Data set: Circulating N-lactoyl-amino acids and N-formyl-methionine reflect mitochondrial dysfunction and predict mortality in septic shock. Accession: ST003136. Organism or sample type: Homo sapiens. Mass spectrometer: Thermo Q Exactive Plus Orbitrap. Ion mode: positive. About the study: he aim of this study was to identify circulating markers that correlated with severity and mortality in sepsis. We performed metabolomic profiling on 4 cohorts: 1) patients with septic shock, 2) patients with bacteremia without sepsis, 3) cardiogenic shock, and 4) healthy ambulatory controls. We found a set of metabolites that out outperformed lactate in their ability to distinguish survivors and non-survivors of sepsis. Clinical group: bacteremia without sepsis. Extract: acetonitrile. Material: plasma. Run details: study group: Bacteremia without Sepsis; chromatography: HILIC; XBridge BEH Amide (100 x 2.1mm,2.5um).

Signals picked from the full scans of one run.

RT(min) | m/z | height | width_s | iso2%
5.82 | 949.485 | 5.0e5 | 10 | -
5.82 | 780.984 | 4.9e5 | 7 | -
5.82 | 978.005 | 4.7e5 | 11 | -
5.82 | 761.519 | 4.4e5 | 14 | -
5.82 | 833.966 | 3.8e5 | 8 | -
5.82 | 244.954 | 2.9e5 | 31 | -
5.82 | 87.749 | 2.4e5 | 30 | -
5.82 | 684.926 | 2.4e5 | 5 | -
5.82 | 695.991 | 2.4e5 | 8 | -
5.82 | 114.066 | 2.0e5 | 40 | -
5.82 | 96.329 | 2.0e5 | 6 | -
5.84 | 616.978 | 6.3e5 | 9 | -
5.84 | 486.488 | 5.6e5 | 8 | -
5.84 | 268.848 | 5.4e5 | 20 | -
5.84 | 989.985 | 4.8e5 | 8 | -
5.84 | 855.502 | 4.6e5 | 9 | -
5.84 | 884.524 | 2.7e5 | 9 | -
5.86 | 785.480 | 8.2e5 | 14 | -
5.86 | 580.973 | 6.9e5 | 17 | -
5.86 | 797.460 | 6.9e5 | 7 | -
5.86 | 229.155 | 6.6e5 | 6 | -
5.86 | 84.556 | 5.0e5 | 6 | -
5.86 | 269.049 | 4.7e5 | 26 | -
5.86 | 961.467 | 4.5e5 | 16 | -
5.86 | 662.976 | 4.5e5 | 14 | -
5.86 | 251.983 | 4.3e5 | 31 | -
5.86 | 556.008 | 3.7e5 | 8 | -
5.86 | 518.015 | 3.1e5 | 14 | -
5.88 | 371.020 | 6.3e5 | 6 | -
5.88 | 920.464 | 6.0e5 | 9 | -
5.88 | 251.137 | 3.7e5 | 5 | -
5.88 | 474.000 | 2.6e5 | 9 | -
5.88 | 838.962 | 2.2e5 | 13 | -
5.90 | 540.992 | 8.2e5 | 6 | -
5.90 | 652.016 | 7.7e5 | 6 | -
5.90 | 847.065 | 7.3e5 | 6 | -
5.90 | 622.996 | 7.2e5 | 3 | -
5.90 | 377.028 | 6.6e5 | 5 | -
5.90 | 499.990 | 6.3e5 | 6 | -
5.90 | 593.974 | 5.6e5 | 5 | -
5.90 | 459.031 | 5.4e5 | 6 | -
5.90 | 871.027 | 5.1e5 | 5 | -
5.90 | 757.979 | 5.0e5 | 3 | -
5.90 | 745.998 | 4.9e5 | 5 | -
5.90 | 929.067 | 4.8e5 | 5 | -
5.90 | 693.017 | 4.7e5 | 6 | -
5.90 | 541.033 | 4.7e5 | 5 | -
5.90 | 675.976 | 4.6e5 | 5 | -
5.90 | 868.999 | 4.5e5 | 5 | -
5.90 | 552.972 | 4.1e5 | 3 | -
5.90 | 775.019 | 3.8e5 | 5 | -
5.90 | 488.010 | 3.8e5 | 7 | -
5.90 | 292.977 | 3.5e5 | 10 | -
5.90 | 640.939 | 3.2e5 | 24 | -
5.90 | 105.030 | 3.1e5 | 13 | -
5.90 | 453.024 | 3.0e5 | 6 | -
5.90 | 104.976 | 2.5e5 | 9 | -
5.90 | 910.005 | 2.5e5 | 5 | -
5.90 | 266.607 | 2.2e5 | 25 | -
5.90 | 839.983 | 2.1e5 | 5 | -
5.90 | 105.065 | 2.0e5 | 26 | -
5.92 | 186.981 | 3.9e5 | 32 | -
5.92 | 798.982 | 3.9e5 | 5 | -
5.92 | 705.498 | 2.8e5 | 6 | -
5.96 | 364.047 | 6.9e5 | 11 | -
5.96 | 432.974 | 4.6e5 | 8 | -
5.96 | 528.053 | 4.2e5 | 6 | -
5.96 | 110.071 | 4.1e5 | 9 | -
5.96 | 446.050 | 4.0e5 | 10 | -
5.96 | 457.467 | 2.4e5 | 8 | -
5.98 | 128.948 | 9.0e5 | 6 | -
5.98 | 478.026 | 8.9e5 | 7 | -
5.98 | 563.039 | 8.1e5 | 6 | -
5.98 | 481.036 | 7.3e5 | 7 | -
5.98 | 337.981 | 7.3e5 | 8 | -
5.98 | 422.994 | 6.3e5 | 6 | -
5.98 | 560.030 | 6.2e5 | 6 | -
5.98 | 419.984 | 5.6e5 | 6 | -
5.98 | 257.009 | 5.6e5 | 6 | -
5.98 | 645.042 | 4.7e5 | 5 | -
5.98 | 587.001 | 3.9e5 | 6 | -
5.98 | 642.032 | 3.7e5 | 7 | -
5.98 | 610.055 | 3.7e5 | 8 | -
5.98 | 156.042 | 2.7e5 | 20 | -
5.98 | 258.988 | 2.2e5 | 5 | -
5.98 | 269.987 | 2.0e5 | 9 | -
5.98 | 255.978 | 1.9e5 | 8 | -
5.98 | 104.408 | 1.9e5 | 9 | -
5.98 | 313.143 | 1.8e5 | 13 | -
6.00 | 155.043 | 9.7e5 | 7 | -
6.00 | 259.028 | 8.6e5 | 7 | -
6.00 | 133.061 | 7.9e5 | 7 | -
6.00 | 104.956 | 7.2e5 | 21 | -
6.00 | 340.991 | 7.2e5 | 6 | -
6.00 | 105.005 | 6.6e5 | 11 | -
6.00 | 505.037 | 4.0e5 | 8 | -
6.00 | 186.909 | 3.8e5 | 21 | -
6.00 | 504.997 | 3.6e5 | 6 | -
6.00 | 128.946 | 3.5e5 | 32 | -
6.00 | 423.034 | 3.5e5 | 6 | -
6.00 | 128.970 | 2.1e5 | 22 | -
6.00 | 561.480 | 1.8e5 | 6 | -
6.00 | 105.582 | 1.8e5 | 13 | -
6.02 | 362.095 | 9.7e5 | 5 | -
6.02 | 296.066 | 5.8e5 | 5 | -
6.02 | 268.952 | 2.9e5 | 11 | -
6.02 | 269.052 | 2.6e5 | 15 | -
6.02 | 268.967 | 2.5e5 | 7 | -
6.03 | 250.103 | 8.5e5 | 5 | -
6.03 | 341.031 | 7.0e5 | 9 | -
6.03 | 129.003 | 2.2e5 | 22 | -
6.03 | 493.409 | 1.9e5 | 7 | -
6.03 | 123.003 | 1.8e5 | 16 | -
6.03 | 253.974 | 1.5e5 | 11 | -
6.05 | 885.882 | 3.3e5 | 8 | -
6.05 | 400.903 | 3.2e5 | 13 | -
6.05 | 996.906 | 3.1e5 | 17 | -
6.05 | 774.858 | 2.6e5 | 11 | -
6.05 | 169.980 | 2.5e5 | 32 | -
6.05 | 598.872 | 2.5e5 | 10 | -
6.05 | 551.953 | 2.1e5 | 6 | -
6.05 | 391.997 | 2.0e5 | 13 | -
6.07 | 692.855 | 3.7e5 | 9 | -
6.07 | 106.972 | 3.1e5 | 23 | -
6.07 | 128.962 | 2.4e5 | 8 | -
6.07 | 544.906 | 1.6e5 | 7 | -
6.09 | 520.920 | 8.1e5 | 20 | -
6.09 | 253.999 | 7.1e5 | 7 | -
6.09 | 545.889 | 5.1e5 | 11 | -
6.09 | 378.921 | 4.2e5 | 11 | -
6.09 | 214.056 | 4.1e5 | 7 | -
6.09 | 463.887 | 2.6e5 | 5 | -
6.09 | 648.891 | 2.3e5 | 14 | -
6.09 | 616.414 | 2.1e5 | 17 | -
6.09 | 317.924 | 1.9e5 | 7 | -
6.11 | 384.073 | 9.5e5 | 5 | -
6.11 | 176.103 | 7.7e5 | 5 | -
6.11 | 820.920 | 7.6e5 | 20 | -
6.11 | 170.092 | 6.6e5 | 6 | -
6.11 | 914.903 | 6.3e5 | 18 | -
6.11 | 159.077 | 5.7e5 | 5 | -
6.11 | 378.012 | 5.1e5 | 5 | -
6.11 | 542.927 | 4.7e5 | 20 | -
6.11 | 481.429 | 4.4e5 | 20 | -
6.11 | 548.079 | 3.3e5 | 6 | -
6.11 | 639.874 | 3.2e5 | 9 | -
6.11 | 466.076 | 2.7e5 | 5 | -
6.11 | 460.015 | 2.5e5 | 5 | -
6.11 | 967.885 | 2.4e5 | 9 | -
6.11 | 575.412 | 2.4e5 | 11 | -
6.11 | 462.904 | 2.3e5 | 7 | -
6.11 | 651.855 | 2.2e5 | 7 | -
6.11 | 686.928 | 2.1e5 | 7 | -
6.11 | 459.922 | 1.9e5 | 13 | -
6.11 | 272.957 | 1.9e5 | 20 | -
6.11 | 484.886 | 1.6e5 | 7 | -
6.13 | 182.115 | 5.1e5 | 5 | -
6.13 | 791.898 | 5.1e5 | 10 | -
6.13 | 522.430 | 4.5e5 | 16 | -
6.13 | 264.119 | 4.4e5 | 5 | -
6.13 | 564.910 | 4.3e5 | 20 | -
6.13 | 534.410 | 2.5e5 | 7 | -
6.13 | 269.061 | 2.2e5 | 13 | -
6.15 | 294.939 | 7.4e5 | 15 | -
6.15 | 251.952 | 6.5e5 | 22 | -
6.15 | 269.022 | 5.9e5 | 31 | -
6.15 | 850.442 | 5.1e5 | 10 | -
6.15 | 955.905 | 4.6e5 | 9 | -
6.15 | 541.951 | 4.2e5 | 9 | -
6.15 | 333.956 | 4.2e5 | 20 | -
6.15 | 520.945 | 4.1e5 | 15 | -
6.15 | 780.420 | 3.8e5 | 17 | -
6.15 | 187.009 | 3.6e5 | 32 | -
6.15 | 451.906 | 3.3e5 | 17 | -
6.15 | 457.468 | 3.3e5 | 8 | -
6.15 | 821.421 | 3.1e5 | 21 | -
6.15 | 633.955 | 3.1e5 | 25 | -
6.15 | 105.042 | 2.9e5 | 33 | -
6.15 | 952.941 | 2.7e5 | 13 | -
6.15 | 681.941 | 2.3e5 | 10 | -
6.15 | 626.908 | 1.7e5 | 15 | -
6.15 | 436.963 | 1.7e5 | 7 | -
6.15 | 105.070 | 1.4e5 | 14 | -
6.17 | 130.958 | 9.4e5 | 34 | -
6.17 | 469.448 | 6.7e5 | 9 | -
6.17 | 902.923 | 6.6e5 | 21 | -
6.17 | 686.436 | 6.5e5 | 11 | -
6.17 | 943.925 | 6.1e5 | 10 | -
6.17 | 744.978 | 4.9e5 | 8 | -
6.17 | 427.945 | 4.5e5 | 11 | -
6.17 | 698.416 | 3.2e5 | 18 | -
6.17 | 474.001 | 3.2e5 | 14 | -
6.17 | 862.421 | 3.1e5 | 18 | -
6.17 | 546.955 | 2.8e5 | 7 | -
6.17 | 745.624 | 2.2e5 | 31 | -
6.17 | 459.948 | 2.1e5 | 14 | -
6.17 | 774.000 | 2.0e5 | 6 | -
6.19 | 551.451 | 9.2e5 | 20 | -
6.19 | 960.965 | 8.7e5 | 8 | -
6.19 | 779.918 | 8.6e5 | 20 | -
